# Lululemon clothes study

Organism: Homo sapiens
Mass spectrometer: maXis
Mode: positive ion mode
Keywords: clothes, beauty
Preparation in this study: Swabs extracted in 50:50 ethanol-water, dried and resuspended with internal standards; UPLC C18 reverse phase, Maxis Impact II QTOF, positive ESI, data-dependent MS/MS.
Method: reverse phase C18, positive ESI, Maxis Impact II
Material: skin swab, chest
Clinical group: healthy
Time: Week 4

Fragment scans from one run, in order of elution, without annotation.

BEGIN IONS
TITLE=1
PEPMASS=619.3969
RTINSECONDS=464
103.0733 77
117.0897 117
133.0878 129
177.1117 129
243.1637 73
251.2701 67
309.2766 150
407.3145 92
521.3898 71
608.9129 83
616.8455 69
616.9160 252
617.4538 265
619.4047 999
END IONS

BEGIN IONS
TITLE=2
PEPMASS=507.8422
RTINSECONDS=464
104.0773 58
133.0863 66
149.1282 62
166.1212 68
170.2041 56
239.1341 60
283.2623 999
284.2676 189
285.2804 77
315.2945 56
427.3352 114
445.2351 66
507.8390 75
507.8472 102
END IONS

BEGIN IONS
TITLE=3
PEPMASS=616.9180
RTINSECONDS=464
85.1028 579
182.1985 526
254.1446 526
259.1181 841
299.1588 543
309.2801 824
320.1932 683
339.3216 526
481.3503 631
608.4159 754
608.9297 579
614.3773 999
614.4424 666
616.9260 824
END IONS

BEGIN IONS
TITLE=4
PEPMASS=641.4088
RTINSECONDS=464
97.1017 727
133.0863 840
177.1083 636
234.1682 658
271.2527 613
297.2227 749
297.2751 795
310.2877 658
338.2147 568
425.2524 613
481.3590 772
505.3047 999
613.8469 840
638.9310 953
END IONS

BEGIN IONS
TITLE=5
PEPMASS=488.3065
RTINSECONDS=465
89.0590 250
103.0761 365
147.0852 298
179.0004 230
183.1029 240
240.2473 365
249.0307 279
271.2397 221
283.2668 999
284.2751 250
297.0580 288
303.9937 250
485.4022 298
486.3224 259
END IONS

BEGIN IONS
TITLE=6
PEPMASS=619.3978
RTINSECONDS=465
103.0761 169
104.0814 132
151.1463 137
163.1496 146
177.1111 160
259.1119 155
349.1946 146
551.3056 137
569.3008 150
595.3382 137
615.6198 164
616.9242 205
617.4498 287
619.4003 999
END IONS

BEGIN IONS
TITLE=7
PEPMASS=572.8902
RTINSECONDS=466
123.1167 593
133.0848 999
144.0817 559
210.1114 559
254.1447 559
257.1473 542
305.1580 542
309.2861 863
365.1325 542
439.2599 542
481.2500 576
517.3372 542
525.2807 779
564.8904 745
END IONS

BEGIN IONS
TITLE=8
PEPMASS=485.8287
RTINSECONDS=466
147.0949 115
177.1137 256
195.1100 150
231.1065 150
239.2444 221
269.2819 159
271.1446 119
283.2626 999
284.2651 367
411.3074 115
421.2866 146
467.8496 137
469.9410 128
483.3537 115
END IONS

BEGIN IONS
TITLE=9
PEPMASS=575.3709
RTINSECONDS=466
81.0733 41
85.1010 43
133.0864 92
177.1132 58
210.1123 77
309.2734 45
337.1052 42
349.1827 82
379.2708 43
564.8895 55
572.9083 96
573.3169 46
573.4048 42
575.3757 999
END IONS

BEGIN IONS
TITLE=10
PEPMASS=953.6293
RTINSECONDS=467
148.0917 216
329.0487 184
353.0720 160
446.7159 192
536.3245 160
575.3775 248
635.3826 168
650.6888 184
744.9650 256
867.0972 256
883.6359 248
949.0453 176
949.7018 168
953.6407 999
END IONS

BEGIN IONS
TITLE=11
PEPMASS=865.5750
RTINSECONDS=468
103.0790 29
150.1123 27
159.1226 27
227.1214 26
283.2564 35
284.2614 30
609.3416 28
610.3374 26
610.4963 27
861.6320 42
862.6660 29
863.5665 40
863.6310 27
865.5834 999
END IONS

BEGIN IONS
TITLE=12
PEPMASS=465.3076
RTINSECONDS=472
83.0844 111
85.1030 99
89.0595 226
93.0727 118
111.1157 96
133.0836 179
151.1148 114
188.1015 148
271.1550 111
329.6922 99
330.1953 145
393.2206 114
440.8015 108
465.3110 999
END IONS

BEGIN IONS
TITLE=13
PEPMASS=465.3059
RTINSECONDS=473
83.0876 70
97.1009 115
111.1185 65
116.0357 65
131.0702 59
177.1139 65
188.1059 61
210.1173 80
234.1990 52
243.1267 59
254.1481 70
377.2143 63
404.2902 52
465.3104 999
END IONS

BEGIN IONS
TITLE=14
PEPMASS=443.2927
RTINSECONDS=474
112.1264 263
125.1336 173
133.0819 192
151.0999 166
153.1459 115
267.9276 173
306.1645 128
362.3299 160
407.3673 173
426.3420 122
437.2625 135
441.0812 288
441.3489 166
443.2993 999
END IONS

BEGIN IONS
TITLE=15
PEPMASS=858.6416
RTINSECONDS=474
89.0618 95
95.0717 113
111.1142 120
125.1336 106
133.0858 233
175.0974 131
177.1135 212
318.0876 99
468.0826 120
536.7860 113
832.6661 102
837.5463 102
841.6354 102
858.6483 999
END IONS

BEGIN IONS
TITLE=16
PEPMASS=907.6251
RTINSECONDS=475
101.0922 129
157.1268 180
175.1342 302
302.8281 137
305.1266 144
309.2032 165
449.2953 108
508.6679 108
661.3386 151
732.2944 129
741.2242 151
816.8461 151
900.9639 122
907.6302 999
END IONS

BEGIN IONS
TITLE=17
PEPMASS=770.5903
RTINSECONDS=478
89.0572 456
91.0776 403
133.0878 999
177.1153 421
221.1338 403
239.1375 421
265.1624 456
295.3001 421
339.3295 438
390.2473 403
437.0585 526
635.8649 456
691.4694 596
753.5840 456
END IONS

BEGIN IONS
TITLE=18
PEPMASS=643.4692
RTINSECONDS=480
257.2177 9
283.2643 13
352.8025 11
391.1985 13
392.2126 9
419.2739 9
511.2585 9
604.3909 10
611.6290 11
623.5312 9
638.5640 11
640.4525 14
641.4289 20
643.4744 999
END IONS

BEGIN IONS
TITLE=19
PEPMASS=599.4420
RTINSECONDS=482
117.0934 26
175.9151 16
256.9142 19
283.2257 17
284.2656 23
329.8075 27
345.2018 27
426.7322 23
509.6160 20
512.4297 22
516.3818 22
577.3995 19
597.5057 16
599.4484 999
END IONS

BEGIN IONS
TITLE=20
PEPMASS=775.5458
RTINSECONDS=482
133.0840 86
242.8440 77
285.8122 77
291.1497 74
340.0117 92
378.2124 71
441.1978 112
599.4120 92
600.9099 80
606.6204 77
681.7901 103
755.9901 71
772.6125 121
775.5496 999
END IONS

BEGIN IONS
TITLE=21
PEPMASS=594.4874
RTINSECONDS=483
97.0976 186
118.0931 248
133.0858 457
175.1075 217
177.1097 248
221.1346 209
410.8625 194
427.3900 217
515.3859 194
555.3660 263
577.4664 581
578.4685 287
580.4797 201
594.4883 999
END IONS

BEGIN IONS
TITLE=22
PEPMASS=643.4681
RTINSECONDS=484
99.0639 126
171.0206 122
179.1040 173
213.0395 110
229.0400 93
365.1414 97
374.2140 84
391.3053 114
430.9297 143
593.3175 101
611.9036 169
622.3172 97
641.3990 131
643.4769 999
END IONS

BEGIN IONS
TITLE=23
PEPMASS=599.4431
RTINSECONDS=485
165.0015 147
203.1252 132
309.1190 107
337.0986 91
468.7759 86
473.1669 132
506.4738 76
516.3953 127
516.6125 86
557.0153 117
560.6544 122
597.2831 76
597.4644 112
599.4451 999
END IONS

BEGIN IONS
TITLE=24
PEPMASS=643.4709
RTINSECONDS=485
117.0913 122
342.7603 74
374.7733 128
418.9434 80
465.7024 144
529.7904 186
538.6740 112
554.3582 159
575.4821 85
606.3358 117
608.8835 133
622.8547 186
640.5156 122
643.4755 999
END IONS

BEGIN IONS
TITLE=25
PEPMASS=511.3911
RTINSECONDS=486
173.1554 47
178.0985 53
233.1852 47
335.0071 42
339.1900 36
382.6993 32
424.7151 36
486.6961 57
508.3630 32
509.2435 38
509.3423 95
509.5042 55
509.7155 49
511.3936 999
END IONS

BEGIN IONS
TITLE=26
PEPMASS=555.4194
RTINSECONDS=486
134.9747 136
144.0770 146
200.1043 222
207.1173 106
255.0155 126
427.1565 131
460.6670 111
521.2086 101
523.1290 116
529.4565 101
537.5475 116
552.3680 101
553.8480 126
555.4238 999
END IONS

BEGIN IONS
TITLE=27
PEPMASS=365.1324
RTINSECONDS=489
171.9282 215
185.8833 281
210.8767 50
225.2433 215
299.8615 165
349.1904 157
349.3243 165
362.7878 107
363.2135 173
365.1329 999
END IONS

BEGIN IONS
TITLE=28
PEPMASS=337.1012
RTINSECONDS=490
188.2150 73
190.9020 93
254.2845 77
263.2961 46
308.9163 81
321.2956 77
337.1040 999
END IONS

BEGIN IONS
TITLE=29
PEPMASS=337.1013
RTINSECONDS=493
318.9189 78
334.6971 43
335.2495 160
337.1011 999
END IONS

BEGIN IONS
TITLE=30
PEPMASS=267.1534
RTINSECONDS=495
266.1500 175
267.0966 166
267.1541 999
267.2202 272
END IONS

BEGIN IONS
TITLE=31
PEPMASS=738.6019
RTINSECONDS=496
115.0382 210
145.1217 999
175.1264 230
287.1135 158
289.2358 572
361.2906 329
433.3456 184
447.7309 191
455.2927 210
506.4250 164
506.6626 217
649.5109 184
675.8549 223
736.5422 177
END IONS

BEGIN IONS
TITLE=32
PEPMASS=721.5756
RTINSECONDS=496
118.0891 222
145.1012 318
145.1239 999
175.1501 200
231.1914 237
272.1951 215
290.2332 222
308.2761 215
315.2241 326
342.8123 222
343.2143 244
389.7713 185
482.8812 200
705.1107 207
END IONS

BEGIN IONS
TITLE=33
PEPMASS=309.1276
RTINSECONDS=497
189.0058 22
189.1318 29
197.1352 41
211.1205 38
251.1098 28
285.0122 31
309.1316 999
END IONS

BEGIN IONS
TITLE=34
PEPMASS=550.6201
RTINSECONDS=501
115.1116 999
117.9486 737
193.1181 642
214.1550 809
249.1600 737
287.1914 857
298.3436 880
413.3016 809
424.7072 666
522.2916 666
527.9898 761
528.1288 952
537.0125 714
549.0036 976
END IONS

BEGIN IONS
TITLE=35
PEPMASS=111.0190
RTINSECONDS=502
89.6125 53
97.3590 161
99.5125 999
100.0119 490
108.5182 268
END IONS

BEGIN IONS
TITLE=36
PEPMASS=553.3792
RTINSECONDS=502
135.1066 204
173.1573 564
174.1579 240
214.1606 250
243.2913 222
313.1943 204
321.9314 213
371.1815 222
531.8787 213
545.9697 204
550.6344 472
551.6350 268
551.7690 287
553.3823 999
END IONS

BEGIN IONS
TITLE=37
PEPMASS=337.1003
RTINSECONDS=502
101.0542 999
151.0950 388
179.1045 500
224.8823 361
226.2192 805
274.9653 611
279.0288 833
293.1651 721
319.2784 416
330.8937 611
335.2040 694
335.2477 333
END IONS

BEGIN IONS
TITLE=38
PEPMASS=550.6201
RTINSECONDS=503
97.0980 136
115.1120 164
117.0898 192
119.0955 112
173.1542 168
174.8025 122
193.0794 105
289.2402 108
302.8286 129
409.0172 115
480.9953 119
527.9961 185
548.6095 227
550.6263 999
END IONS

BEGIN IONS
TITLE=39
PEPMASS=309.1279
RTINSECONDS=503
136.0667 59
156.9973 73
162.9057 54
254.8408 57
263.0734 59
270.2701 59
275.1703 67
309.1302 999
END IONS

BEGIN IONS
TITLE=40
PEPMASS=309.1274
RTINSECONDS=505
117.0912 58
125.0999 64
242.8468 42
248.1011 53
270.2759 31
309.1292 999
END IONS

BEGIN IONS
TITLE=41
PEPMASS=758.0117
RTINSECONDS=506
115.0810 114
117.1562 162
232.0615 107
264.1826 142
291.2148 107
319.8555 118
389.2687 200
389.7679 121
447.2981 152
505.3340 249
506.3225 118
679.4651 173
756.5037 159
758.0199 999
END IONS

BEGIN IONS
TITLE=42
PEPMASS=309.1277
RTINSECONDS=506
80.9461 53
149.1358 40
162.9083 67
181.0796 42
211.1638 47
245.9858 38
263.8266 40
307.1516 111
307.1900 33
309.1314 999
END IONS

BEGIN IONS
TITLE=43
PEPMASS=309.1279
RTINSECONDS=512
89.0573 43
101.0563 58
184.8941 48
205.8640 11
211.8791 30
242.8413 24
263.2188 39
307.1969 54
309.1300 999
END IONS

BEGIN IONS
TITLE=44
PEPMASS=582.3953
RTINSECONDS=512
101.0945 491
115.1123 999
157.1247 457
173.1543 474
175.1346 576
185.1327 745
199.0890 474
200.8688 457
301.2264 644
371.2513 491
431.2292 542
445.2910 474
484.3318 474
580.4274 542
END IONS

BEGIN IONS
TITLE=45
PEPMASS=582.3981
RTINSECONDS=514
101.0965 180
115.1111 407
174.1550 257
190.9053 185
231.2041 203
233.1796 197
237.0025 174
272.2023 221
331.2531 233
397.7428 191
565.3768 197
579.9221 174
579.9643 341
582.3992 999
END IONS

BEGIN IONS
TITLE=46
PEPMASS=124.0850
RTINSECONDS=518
99.9902 34
124.0860 999
END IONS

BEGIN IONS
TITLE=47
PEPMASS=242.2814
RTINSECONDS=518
205.1163 197
242.2830 999
END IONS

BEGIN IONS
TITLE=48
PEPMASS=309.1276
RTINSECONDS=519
80.9462 50
158.0122 72
170.0540 28
191.0318 40
228.9415 12
242.0044 30
251.8426 30
307.1519 40
307.2028 58
307.2086 76
307.3544 34
309.1308 999
END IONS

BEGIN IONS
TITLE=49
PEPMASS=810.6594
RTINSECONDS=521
117.0916 125
145.1225 999
217.2349 133
256.2481 118
289.2395 168
290.2350 196
291.2387 129
362.3045 121
543.3120 118
727.9359 188
793.6497 266
794.6304 114
807.5176 204
810.6636 317
END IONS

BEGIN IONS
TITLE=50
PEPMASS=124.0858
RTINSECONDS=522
121.1581 101
124.0873 999
END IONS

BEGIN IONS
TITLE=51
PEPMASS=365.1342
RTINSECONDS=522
200.0453 154
259.2245 130
303.8345 146
309.1407 154
316.7856 154
319.1898 138
365.1379 999
END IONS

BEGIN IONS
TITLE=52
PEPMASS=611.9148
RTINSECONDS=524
89.0591 565
99.0859 999
116.1150 608
118.0934 565
173.1617 695
174.1514 652
231.1958 760
264.2663 565
360.2666 586
521.3447 565
607.7001 717
609.4048 738
609.8719 847
609.9506 717
END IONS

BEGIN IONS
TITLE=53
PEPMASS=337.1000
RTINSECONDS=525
95.0891 186
103.0761 104
239.0912 97
319.1857 100
320.9850 56
321.1527 45
335.1892 74
337.1047 999
END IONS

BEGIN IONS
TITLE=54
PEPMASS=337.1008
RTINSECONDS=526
113.1514 91
133.0106 81
277.1690 84
337.1041 999
END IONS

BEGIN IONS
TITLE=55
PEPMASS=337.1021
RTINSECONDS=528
93.9566 774
201.1566 322
235.0960 999
274.2660 548
305.1516 902
312.7860 258
319.1436 742
335.1861 806
END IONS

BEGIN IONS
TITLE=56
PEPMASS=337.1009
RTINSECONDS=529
161.1134 48
183.9392 107
194.8375 52
224.0110 48
243.1389 95
263.0924 71
265.1735 91
277.2086 44
300.8007 87
321.3133 79
335.1345 87
335.1746 123
335.2111 115
337.1045 999
END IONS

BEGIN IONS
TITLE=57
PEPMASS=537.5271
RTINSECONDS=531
97.0998 130
117.1064 112
159.1201 108
162.9996 135
255.0376 122
281.2949 185
282.2794 999
283.2806 472
299.3028 153
300.3113 153
451.9798 112
499.2839 122
523.3016 126
525.9838 103
END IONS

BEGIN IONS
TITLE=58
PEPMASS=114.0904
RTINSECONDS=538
113.7793 273
114.0899 999
END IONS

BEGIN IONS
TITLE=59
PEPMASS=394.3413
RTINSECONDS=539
133.0267 176
226.9506 793
229.0887 764
251.1567 734
258.8203 822
322.2530 558
323.2560 999
324.2527 911
337.1135 558
392.3723 852
END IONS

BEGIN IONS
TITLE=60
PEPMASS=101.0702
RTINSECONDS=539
100.1156 336
100.9643 155
101.0719 999
101.1445 327
END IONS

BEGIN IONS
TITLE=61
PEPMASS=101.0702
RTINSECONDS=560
101.0706 999
END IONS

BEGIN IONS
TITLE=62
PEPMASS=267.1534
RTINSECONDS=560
178.0613 289
241.1250 149
250.1448 149
265.1219 228
267.1536 999
END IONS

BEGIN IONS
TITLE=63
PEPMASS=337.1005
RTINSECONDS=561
131.0771 12
168.9804 44
169.1073 38
208.8897 40
242.8539 40
271.1681 34
272.2086 48
290.1657 40
296.3315 36
334.3992 28
337.1046 999
END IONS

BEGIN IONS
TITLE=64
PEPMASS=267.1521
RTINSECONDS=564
140.9933 618
191.1085 642
251.0399 999
251.0746 404
END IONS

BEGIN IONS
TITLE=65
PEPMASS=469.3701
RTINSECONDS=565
185.9950 120
252.1297 152
267.1588 152
278.9057 200
281.1451 192
287.1844 144
322.8109 152
395.2080 144
401.0053 120
426.7119 120
452.9586 208
467.4019 200
469.3766 999
END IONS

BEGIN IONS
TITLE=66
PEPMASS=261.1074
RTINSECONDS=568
107.0729 192
169.0811 200
189.0876 252
236.8823 141
261.1097 999
END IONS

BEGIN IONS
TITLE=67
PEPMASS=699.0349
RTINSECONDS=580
115.0809 425
115.1100 446
117.0909 372
173.1554 999
231.1874 372
232.1978 372
289.2433 478
297.2740 595
359.7567 468
387.2309 361
603.4075 393
679.5201 414
691.7744 372
699.0366 617
END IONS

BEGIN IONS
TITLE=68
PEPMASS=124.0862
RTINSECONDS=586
88.3049 39
124.0878 999
END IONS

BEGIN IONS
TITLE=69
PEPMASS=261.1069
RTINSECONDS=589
90.9767 186
135.0045 239
184.1308 195
218.1480 203
220.1054 150
225.1508 265
261.1077 999
END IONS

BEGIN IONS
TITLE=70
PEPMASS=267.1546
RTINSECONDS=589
206.8991 300
226.2488 272
267.1526 999
END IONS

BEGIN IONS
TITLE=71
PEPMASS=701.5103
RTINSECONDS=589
81.0330 110
115.1107 178
173.1533 208
198.8748 104
272.2012 119
428.2924 98
485.3561 104
545.3687 128
573.3901 104
682.1224 92
699.4417 92
699.5394 110
699.9579 107
701.5117 999
END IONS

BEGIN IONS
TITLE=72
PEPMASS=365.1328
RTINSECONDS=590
90.9729 155
117.0718 113
184.8883 54
200.1519 131
226.9533 83
231.0549 119
247.1767 125
293.1237 113
319.1819 95
320.8670 161
341.8427 95
363.1485 119
363.2055 125
365.1337 999
END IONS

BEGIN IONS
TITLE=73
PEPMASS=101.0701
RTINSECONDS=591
101.0521 185
101.0710 999
END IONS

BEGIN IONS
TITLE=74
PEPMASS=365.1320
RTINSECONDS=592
80.9459 149
151.1437 89
156.9894 128
184.8910 128
199.1473 123
243.0859 115
252.8762 94
307.1194 123
307.1543 115
310.1422 98
319.2032 119
346.2495 98
363.1713 81
365.1360 999
END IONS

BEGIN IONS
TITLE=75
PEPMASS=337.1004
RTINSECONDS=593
82.9470 41
165.0834 51
208.8891 51
221.0757 54
258.1862 54
267.1162 54
269.2164 59
277.1787 48
302.8037 56
305.2135 33
318.9899 36
319.2852 59
335.2048 56
337.1044 999
END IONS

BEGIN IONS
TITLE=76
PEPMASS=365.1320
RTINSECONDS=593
80.9463 192
158.9669 247
159.9678 174
190.9074 284
241.9386 137
243.1016 183
299.1313 275
307.2732 137
327.0717 202
363.2170 137
363.3005 211
365.1345 999
END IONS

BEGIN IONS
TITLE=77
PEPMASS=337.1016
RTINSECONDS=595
184.8914 104
242.8382 72
243.8447 78
291.1909 27
314.0092 42
319.2893 81
326.3848 63
335.1094 36
335.2144 86
337.1048 999
END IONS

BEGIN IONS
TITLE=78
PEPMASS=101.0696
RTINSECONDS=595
100.9122 85
101.0469 155
101.0714 999
101.1417 70
END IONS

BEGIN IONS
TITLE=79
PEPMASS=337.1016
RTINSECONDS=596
91.0549 127
107.9528 86
132.9856 101
210.0483 82
222.9784 142
242.8545 71
249.1413 89
270.9845 78
287.2726 89
290.8853 45
335.1862 82
335.2300 60
335.3029 78
337.1064 999
END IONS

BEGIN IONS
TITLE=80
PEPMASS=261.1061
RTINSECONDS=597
133.0637 896
161.0961 930
189.0897 999
206.1156 758
END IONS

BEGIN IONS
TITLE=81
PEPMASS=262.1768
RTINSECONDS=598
123.0949 112
162.0682 96
165.0915 353
165.1222 155
175.0767 123
179.1261 118
189.0826 91
203.1246 102
220.1328 144
220.1594 96
227.1462 112
234.0805 112
245.1497 134
262.1806 999
END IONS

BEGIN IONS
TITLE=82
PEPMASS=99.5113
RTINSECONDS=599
74.9379 160
79.0032 128
79.0173 342
82.0175 139
87.0039 192
88.0049 411
88.0223 999
88.9972 176
89.9920 224
91.0264 171
92.9478 171
97.0091 593
97.0294 529
97.9969 198
END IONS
